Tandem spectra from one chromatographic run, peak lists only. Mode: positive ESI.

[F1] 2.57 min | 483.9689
89.0590 33
102.0662 20
111.0736 9
115.0761 8
133.0844 100
177.1114 79
178.1171 12
199.0932 15
217.1068 17
221.1381 28
233.0660 9
243.1215 13
251.0803 11
261.1326 10
277.1021 12
283.1748 14
287.1430 12
305.1568 21
349.1853 22
375.1926 10
391.1973 9
393.2055 34
419.2252 10
437.2336 19
463.2531 10
464.2624 8
479.2429 11
481.2619 46

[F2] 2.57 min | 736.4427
89.0573 14
123.0437 11
133.0863 100
144.0759 73
166.0908 46
177.1123 71
180.1013 17
188.1060 24
210.1165 19
221.1394 43
232.1307 11
283.1734 31
391.1987 11
430.3353 43
569.3083 14
683.3845 11
701.3904 12
733.3306 12
733.4076 61
733.9083 48
734.4142 27

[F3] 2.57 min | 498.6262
89.0613 29
133.0844 100
144.0759 20
177.1116 73
178.1166 14
181.0369 17
182.0601 15
188.1046 23
204.0738 13
207.0542 50
218.0999 22
221.1356 18
233.0715 42
251.0809 58
277.0925 27
283.1717 13
303.1155 15
321.1214 18
437.2334 17
481.2701 17
482.2726 13
496.6015 20
496.9358 28

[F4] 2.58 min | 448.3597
128.0698 18
273.2220 4
430.3317 100
431.3354 29
432.3383 4

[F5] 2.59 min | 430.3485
100.0757 7
110.0626 6
128.0699 100
129.0725 6
140.1061 5
147.1183 6
156.1024 6
158.1164 7
161.1319 31
255.2142 14
273.2227 30
274.2234 6
412.3181 7

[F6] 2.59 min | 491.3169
80.0555 6
87.0438 10
89.0583 49
102.0647 8
107.0477 6
113.0581 6
133.0841 100
134.0884 5
161.1340 7
174.0863 6
177.1111 50
178.1208 10
221.1412 9
239.1466 12
255.2126 11
277.0962 5
281.2243 8
283.1721 5
299.2343 16
300.2405 9
317.2429 14
396.3268 7
414.3404 17
427.3183 8
456.3439 6
474.3547 79
475.3638 19
476.3660 6

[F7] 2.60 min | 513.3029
89.0586 15
133.0845 100
134.0887 16
138.0316 22
147.0392 15
174.0737 21
177.1118 72
188.1038 27
207.0537 20
218.0998 15
221.1376 33
240.1100 16
251.0816 33
277.0953 43
283.1737 14
367.1479 23
393.2095 13
437.2391 17
511.2769 44
511.6111 49

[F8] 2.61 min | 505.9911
87.0429 8
89.0589 44
102.0649 8
113.0553 4
115.0722 6
117.0899 4
131.0634 5
133.0856 100
134.0886 6
151.0983 4
177.1114 51
207.0548 4
221.1387 13
239.1545 5
251.0814 8
255.2142 5
273.2254 8
283.1778 7
299.1041 7
309.0869 17
327.1001 5
375.1970 4
488.3309 5
490.1652 6

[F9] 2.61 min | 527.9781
133.0851 51
144.0774 20
160.0455 10
166.0894 22
174.0700 11
177.1122 55
188.1040 16
207.0533 17
221.1367 15
233.0692 16
240.1132 15
251.0808 29
277.0976 21
283.1733 13
321.1270 10
375.1995 11
525.9517 89
526.2870 100

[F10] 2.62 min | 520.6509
89.0591 20
131.0681 8
133.0848 100
138.0334 7
144.0760 24
152.0584 9
166.0891 15
174.0734 18
177.1112 83
178.1130 12
196.0849 10
199.0918 9
210.1150 8
221.1380 22
239.1525 9
251.0768 7
265.1629 7
277.1004 10
283.1752 21
287.1455 9
294.1151 10
303.1427 7
331.1760 9
375.2015 8
435.2252 12
437.2383 7
463.2533 7
507.2791 10

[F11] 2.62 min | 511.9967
89.0579 41
102.0678 11
131.0713 8
133.0857 94
134.0904 10
177.1124 58
188.1033 8
221.1389 15
236.1058 12
239.1446 9
250.1164 8
277.1082 9
283.1719 10
287.1453 10
305.1593 8
347.1648 12
349.1826 23
367.1423 100
368.1435 31
375.1999 10
391.1982 9
393.2085 15
395.1400 15
437.2329 21
438.2351 9
466.2183 11
481.2668 16
507.2739 8

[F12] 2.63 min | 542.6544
89.0593 21
133.0859 55
144.0757 28
160.0454 12
166.0899 22
177.1113 50
188.1031 21
199.0951 12
207.0531 14
210.1151 13
221.1389 12
233.0713 10
251.0807 19
277.0956 24
283.1752 10
526.2914 11
540.6266 97
540.9622 100

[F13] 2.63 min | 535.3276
89.0583 25
131.0695 8
133.0848 100
144.0772 25
152.0588 10
166.0932 17
174.0735 10
177.1116 69
178.1176 11
188.1032 15
195.1237 8
196.0845 7
199.0934 9
221.1384 26
251.0810 14
265.1638 7
277.0942 9
283.1768 22
331.1684 13
349.1856 8
375.1963 8
391.1977 14
393.2065 8
437.2371 16
481.2602 12
525.2897 15

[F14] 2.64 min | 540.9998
89.0594 31
133.0859 100
138.0324 16
144.0769 57
152.0580 16
166.0893 31
174.0729 29
177.1119 95
188.1052 35
207.0526 22
210.1180 23
218.0996 18
221.1378 46
251.0824 33
277.0983 36
283.1788 22
525.2891 17

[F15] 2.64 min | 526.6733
89.0592 37
102.0668 12
107.0488 27
108.0532 9
117.0923 10
133.0855 100
134.0898 8
146.0935 9
149.0584 8
177.1125 57
188.0714 20
199.0918 11
221.1365 22
236.1071 18
237.1118 18
273.1610 12
283.1769 9
294.1111 35
295.1170 42
305.1587 10
349.1878 10
393.2065 18
399.2452 10
401.1622 28
402.1798 10
437.2355 29
463.2369 8
481.2635 14

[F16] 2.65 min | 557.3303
89.0591 17
133.0843 65
144.0769 33
166.0903 33
177.0550 10
177.1122 50
188.1017 21
196.0860 8
218.1000 9
221.1390 17
251.0781 13
277.0946 13
331.1669 8
525.2826 9
555.3006 100
555.6356 87

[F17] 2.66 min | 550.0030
89.0582 16
133.0849 100
144.0763 23
152.0593 7
166.0896 22
174.0733 14
177.1123 81
188.1028 12
199.0929 14
210.1198 9
221.1383 26
232.1267 7
239.1479 7
243.1195 10
251.0790 8
283.1740 23
331.1741 12
375.1974 6
391.1912 7
393.2119 7
419.2246 7
435.2207 9
437.2346 11
463.2607 7
479.2467 9
481.2622 7
523.2667 6
525.2893 10

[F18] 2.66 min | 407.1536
258.0315 18
259.0331 4
260.0298 5
286.0273 100
287.0285 14
288.0247 22
289.0249 4
318.0533 14
320.0507 5

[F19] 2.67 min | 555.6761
89.0585 30
102.0686 13
133.0849 100
144.0739 24
166.0905 21
175.0918 8
177.1126 58
188.1024 11
221.1391 24
235.0988 9
277.0943 11
283.1757 11
349.1815 11
375.2007 9
393.2066 10
437.2375 13
481.2621 10
525.2894 9

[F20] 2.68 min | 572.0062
89.0599 15
133.0850 53
144.0777 34
166.0901 30
175.0955 10
177.1117 45
188.1029 29
207.0526 10
210.1175 13
221.1400 22
251.0824 10
262.1281 9
277.0948 9
569.3071 11
569.9783 65
570.3127 100

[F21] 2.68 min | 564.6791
89.0587 23
133.0849 100
134.0889 16
144.0772 23
152.0585 8
166.0890 20
174.0705 8
177.1125 97
178.1146 8
188.1026 23
199.0958 10
210.1189 6
221.1379 27
232.1294 5
239.1490 7
243.1200 8
251.0774 6
283.1779 15
309.1930 9
375.1987 5
391.1950 7
393.2087 7
419.2259 6
479.2430 8
481.2628 6
525.2966 7

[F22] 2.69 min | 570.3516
89.0576 22
124.0789 11
133.0853 100
144.0773 30
166.0898 15
175.0918 10
177.1123 96
188.1044 11
207.0520 11
210.1166 16
221.1389 23
251.0813 11
277.0988 10
283.1740 11
349.1830 13
375.2013 10
393.2083 11
437.2345 14
481.2573 11
525.2908 15
551.3084 10

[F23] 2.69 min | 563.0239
87.0412 9
89.0587 29
102.0691 9
115.0746 5
117.0895 6
131.0692 4
133.0856 100
134.0897 7
144.0799 5
146.0924 6
166.0889 7
175.1011 5
177.1111 68
178.1138 5
188.1053 5
221.1388 17
239.1460 6
283.1738 12
349.1843 4

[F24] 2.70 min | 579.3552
87.0438 9
89.0589 24
117.0905 6
124.0786 9
131.0700 7
133.0854 100
134.0878 11
144.0759 14
166.0887 15
174.0730 9
175.0943 7
177.1122 75
178.1147 6
188.1025 10
199.0927 10
210.1174 9
221.1384 23
251.0784 7
271.0608 8
277.0931 6
283.1765 13
309.1923 7
349.1844 6
375.1982 7
393.2114 7
507.2786 6
569.3185 8
577.3282 6

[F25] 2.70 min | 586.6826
133.0843 100
134.0893 17
144.0774 48
146.0934 15
166.0887 29
177.1124 83
178.1168 11
188.1035 24
210.1166 19
221.1344 15
232.1295 19
251.0791 11
283.1779 22
393.2126 13
419.2279 10
437.2361 13
481.2672 11
525.2920 12
569.3161 14
584.6550 30
584.9882 49

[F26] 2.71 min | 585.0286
89.0585 23
102.0667 10
124.0788 8
133.0848 100
144.0764 13
146.0940 12
166.0907 18
177.1121 75
178.1156 7
188.1030 15
210.1171 13
221.1400 25
232.1283 9
283.1735 12
375.1961 9
393.2094 12
437.2390 11
463.2494 9
481.2597 14
525.2903 14
558.0217 8
569.3145 15

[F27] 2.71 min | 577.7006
87.0427 7
89.0597 40
102.0679 22
113.0566 6
115.0771 5
117.0906 4
124.0807 8
131.0685 9
133.0857 100
134.0894 7
144.0737 9
146.0927 6
166.0912 8
177.1118 46
178.1139 9
210.1160 4
221.1393 16
239.1482 7
243.1212 5
283.1760 12
287.1444 5
375.2032 4
393.2084 5
437.2291 6

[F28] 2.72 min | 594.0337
87.0444 10
89.0588 32
102.0670 11
117.0904 10
124.0799 11
131.0678 12
133.0853 100
144.0755 9
166.0888 20
175.0950 7
177.1112 93
178.1196 7
180.1028 8
188.1028 12
199.0966 10
221.1415 14
239.1483 9
255.1853 10
283.1756 20
299.1764 14
300.1822 17
345.1817 26
375.1974 11
391.1982 8
437.2379 10
470.2624 33
471.2702 10
569.3201 13

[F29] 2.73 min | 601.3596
87.0427 8
89.0591 25
102.0678 20
124.0790 11
131.0690 9
133.0851 100
144.0766 22
146.0939 10
168.1073 10
175.0944 7
177.1121 72
178.1136 9
188.1031 10
190.1174 9
199.0941 7
221.1402 18
243.1193 8
283.1776 14
287.1446 8
349.1829 15
393.2112 8
435.2159 7
437.2368 13
481.2608 13
525.2878 17
569.3124 10
599.3305 17
599.6628 8

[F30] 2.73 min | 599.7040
87.0418 10
89.0583 32
102.0668 8
124.0794 9
131.0663 11
133.0853 100
134.0891 8
144.0776 14
146.0940 14
166.0919 15
175.0991 10
177.1128 71
178.1163 11
188.1010 12
199.0961 7
221.1384 22
239.1508 10
283.1809 11
287.1489 7
315.1711 7
347.1715 10
349.1812 11
375.2054 7
393.2104 14
481.2614 8
525.2955 10
567.2905 7
569.3047 11

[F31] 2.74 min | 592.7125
87.0428 11
89.0581 18
102.0677 13
113.0603 7
133.0851 100
134.0890 5
146.0918 7
166.0882 6
168.1037 7
175.0957 5
177.1123 60
221.1394 11
239.1496 7
255.1840 6
283.1752 11
299.1407 6
299.1775 37
300.1826 91
301.1830 18
345.1848 13
424.2531 5
425.2690 20
426.2680 9
450.1550 7
468.1648 5
468.2496 16
469.2561 7
470.2665 26

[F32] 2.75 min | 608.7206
87.0428 6
89.0599 27
102.0655 7
131.0696 10
133.0848 100
134.0871 6
144.0784 6
164.0679 5
166.0879 7
174.0725 6
175.0981 7
177.1124 42
180.1014 56
181.1056 9
221.1407 15
239.1492 7
243.1204 4
265.1625 4
283.1762 16
301.1635 4
303.1729 20
304.1673 5
317.1473 6
330.0919 10
331.1732 5
419.2190 4
525.2847 7
569.3226 5

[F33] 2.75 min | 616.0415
89.0587 29
102.0668 10
113.0581 9
131.0716 13
133.0854 100
134.0845 10
144.0787 12
146.0943 9
177.1128 72
188.1015 15
221.1387 27
239.1513 7
243.1217 8
283.1767 19
287.1487 7
309.1896 8
331.1765 11
347.1661 7
349.1807 12
419.2199 7
437.2378 21
481.2620 11
492.2741 8
525.2854 11
596.3269 7
611.3242 9
613.2748 7
613.3378 14

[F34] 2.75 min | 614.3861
87.0435 14
89.0588 25
102.0663 13
131.0712 9
133.0850 100
134.0889 11
144.0761 19
166.0879 10
168.1002 7
175.0973 10
177.1113 99
180.1027 12
188.1019 21
199.0964 8
221.1374 26
239.1423 11
243.1200 9
277.0961 8
283.1719 15
287.1475 10
305.1526 11
309.1983 8
349.1879 9
435.2096 9
479.2466 10
481.2605 15
525.2832 10
569.3230 8

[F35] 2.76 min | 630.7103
89.0584 14
133.0857 96
144.0777 37
166.0883 12
168.1034 13
177.1108 100
178.1130 21
181.0437 11
188.0998 32
190.1187 15
199.0942 12
210.1135 18
221.1373 42
232.1317 16
243.1174 12
283.1748 23
305.1599 11
331.1709 14
349.1769 21
393.2118 12
419.2209 17
437.2359 19
481.2609 17
506.1876 11
526.2943 11
613.3265 12
628.6622 13
629.0125 26

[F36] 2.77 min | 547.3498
225.1410 4
271.1432 9
272.1523 32
273.1542 8
297.1601 34
298.1684 100
299.1719 20
420.2300 4
422.2439 51
423.2486 19
424.2518 4

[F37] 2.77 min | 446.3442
128.0702 14
156.1027 6
161.1324 9
255.2114 9
273.2216 18
428.3173 51
429.3192 13
430.3317 100
431.3368 17

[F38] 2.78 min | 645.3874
89.0599 19
115.0764 12
133.0852 100
144.0759 11
146.0938 8
166.0902 9
168.1028 9
177.1131 40
188.1029 8
209.0820 8
221.1355 22
222.1435 7
243.1191 10
254.1454 13
303.1728 13
305.1721 8
309.1998 8
343.1663 8
349.1866 9
375.1894 9
393.2061 13
419.2248 11
435.2265 9
437.2375 13
463.2462 11
479.2562 12
481.2537 13
613.3400 9

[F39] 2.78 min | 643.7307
89.0592 15
102.0653 14
117.0920 7
129.1035 8
131.0679 7
133.0837 100
137.0619 10
144.0746 11
166.0890 9
177.1127 72
180.1028 7
188.1047 10
221.1374 27
239.1574 7
283.1781 7
287.1470 8
303.1492 9
303.1713 9
309.1929 7
331.1794 8
349.1825 10
393.2020 10
419.2245 9
437.2412 7
525.2930 10
602.0287 11
603.0259 9
613.3282 9

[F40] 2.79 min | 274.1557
105.0685 7
115.0549 27
123.0433 19
133.0655 16
143.0489 24
147.0438 31
151.0999 4
152.1065 10
161.0596 25
171.0436 23
189.0542 100
190.0556 12

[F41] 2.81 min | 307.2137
108.0804 4
122.0955 81
123.0976 7
126.0916 4
136.1107 6
164.1072 19
165.0920 5
182.1176 100
183.1200 11
247.1814 20

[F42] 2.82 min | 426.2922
122.0947 5
300.1831 8
301.1907 100
302.1926 19
303.1779 4

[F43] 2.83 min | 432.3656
84.0806 9
137.0608 5
145.1013 9
147.1131 7
149.0938 16
149.1268 6
160.0750 5
161.1320 47
162.1358 9
163.1133 5
173.1334 7
183.1123 5
201.0540 6
214.1014 5
255.2115 47
271.2059 5
273.2198 65
274.2239 17
278.0844 6
279.0602 5
385.3108 9
402.2017 5
412.3224 10
414.3365 100
415.3385 35
416.3332 9
430.2242 5
430.3199 8

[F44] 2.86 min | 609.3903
166.0882 5
180.1010 17
181.1077 4
194.1169 4
358.1894 7
359.1957 93
360.1996 18
482.1424 6
484.2823 100
485.2856 33
486.2853 8

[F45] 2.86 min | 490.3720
135.0805 20
147.0809 11
147.1174 5
149.0960 11
161.1322 25
255.2115 30
256.2163 7
273.2220 100
274.2244 21
383.2941 9
395.2951 9
412.3216 36
413.3248 8
443.3161 18
444.3190 6

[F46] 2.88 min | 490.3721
135.0802 33
136.0824 4
147.0801 13
147.1155 7
149.0951 15
161.1322 37
255.2109 37
256.2140 8
273.2215 100
274.2244 19
383.2943 8
395.2918 6
412.3206 29
413.3225 10
443.3171 14
444.3198 4
472.3420 5

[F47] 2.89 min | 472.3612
107.0879 5
119.0844 10
133.1002 9
135.0787 36
135.1178 7
136.0869 5
147.0775 14
147.1152 10
149.0944 21
149.1298 6
159.1194 6
160.1233 5
161.1327 36
175.1493 4
178.1214 5
180.1022 5
185.1394 5
199.1416 5
244.1103 5
255.2093 49
256.2159 10
273.2225 100
274.2242 16
383.2943 11
395.2957 11
412.3209 39
413.3269 7
443.3139 16

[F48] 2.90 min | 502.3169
345.1473 4
382.3457 100
383.3484 27
384.3497 4

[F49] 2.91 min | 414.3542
112.0759 100
114.0909 13
121.1005 24
123.0442 35
137.0559 14
145.0984 25
147.1180 24
149.1355 20
161.1328 34
167.0987 15
169.0923 13
180.1013 34
181.0491 14
185.1252 14
202.1082 26
210.0959 15
237.1584 14
254.0830 14
255.2086 53
273.2174 43
274.2300 19
282.1177 17
284.1187 13
286.0364 15
339.2274 14
398.3396 20
399.3477 23
412.2437 14

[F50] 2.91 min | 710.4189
111.0445 14
126.0870 8
169.0836 7
176.1113 7
189.1247 6
205.0814 6
211.0964 6
217.0833 6
243.1447 6
261.1603 9
289.0989 8
293.1295 16
374.2219 6
375.1620 9
458.2151 8
459.1963 17
460.2174 32
479.1845 6
511.2827 7
512.1048 6
525.2768 8
583.3575 14
585.3075 100
586.2493 6
586.3146 52
587.2834 12
595.5619 7
708.3771 37

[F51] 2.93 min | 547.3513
299.1758 100
300.1813 34
301.1910 31
302.1937 5
422.2461 6
423.2513 9
424.2595 38
425.2624 11
426.2753 25
427.2783 5

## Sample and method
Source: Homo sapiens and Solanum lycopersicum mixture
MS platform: maXis
This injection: material: mixture of human serum (NIST SRM 1950), human fecal extracts and tomato seedling extract; serum percent: 0; extract: 70/30 methanol/water, SPE Oasis HLB
Dataset: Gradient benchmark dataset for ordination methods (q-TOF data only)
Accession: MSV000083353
